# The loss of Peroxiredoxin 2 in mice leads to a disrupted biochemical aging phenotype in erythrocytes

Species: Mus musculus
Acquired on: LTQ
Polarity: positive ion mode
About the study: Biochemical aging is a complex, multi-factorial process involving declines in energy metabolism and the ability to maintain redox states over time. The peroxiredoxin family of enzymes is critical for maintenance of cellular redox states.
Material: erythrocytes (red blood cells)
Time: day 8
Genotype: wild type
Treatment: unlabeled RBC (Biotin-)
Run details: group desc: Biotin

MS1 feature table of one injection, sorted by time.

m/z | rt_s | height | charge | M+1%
368.3 | 111 | 1.3e4 | - | -
389.8 | 111 | 1.3e4 | - | -
380.2 | 111 | 1.2e4 | - | -
243.3 | 111 | 1.1e4 | - | -
451.8 | 111 | 8.1e3 | - | -
610.8 | 111 | 7.5e3 | - | -
304.9 | 112 | 1.8e4 | - | -
419.2 | 112 | 1.7e4 | 1 | 24
287.0 | 112 | 1.1e4 | - | -
336.2 | 112 | 9.9e3 | - | -
247.2 | 112 | 4.3e4 | 1 | 20
475.2 | 113 | 1.0e4 | 1 | 34
100.2 | 114 | 3.1e4 | - | -
394.4 | 114 | 2.8e4 | - | -
380.1 | 114 | 7.4e3 | 1 | 36
469.1 | 114 | 1.4e4 | 1 | 41
195.1 | 115 | 7.1e4 | - | -
491.2 | 116 | 9.3e3 | - | -
160.1 | 117 | 3.2e4 | - | -
240.1 | 118 | 1.4e4 | - | -
245.1 | 118 | 1.4e4 | - | -
246.1 | 118 | 9.0e3 | - | -
231.1 | 119 | 6.9e4 | - | -
217.1 | 119 | 6.0e4 | - | -
531.1 | 119 | 3.1e4 | 1 | 25
209.1 | 119 | 2.7e4 | - | -
278.4 | 119 | 1.0e4 | - | -
329.8 | 120 | 1.9e4 | - | -
124.1 | 120 | 6.3e4 | - | -
116.2 | 120 | 1.1e4 | - | -
121.1 | 121 | 3.4e4 | - | -
115.2 | 121 | 1.5e4 | - | -
276.2 | 121 | 3.5e4 | 1 | 23
316.2 | 121 | 2.1e4 | 1 | 30
161.1 | 121 | 1.3e4 | - | -
134.3 | 121 | 1.1e4 | - | -
189.1 | 121 | 1.1e4 | - | -
411.9 | 121 | 8.2e3 | - | -
256.1 | 122 | 2.9e4 | - | -
527.0 | 122 | 7.9e3 | - | -
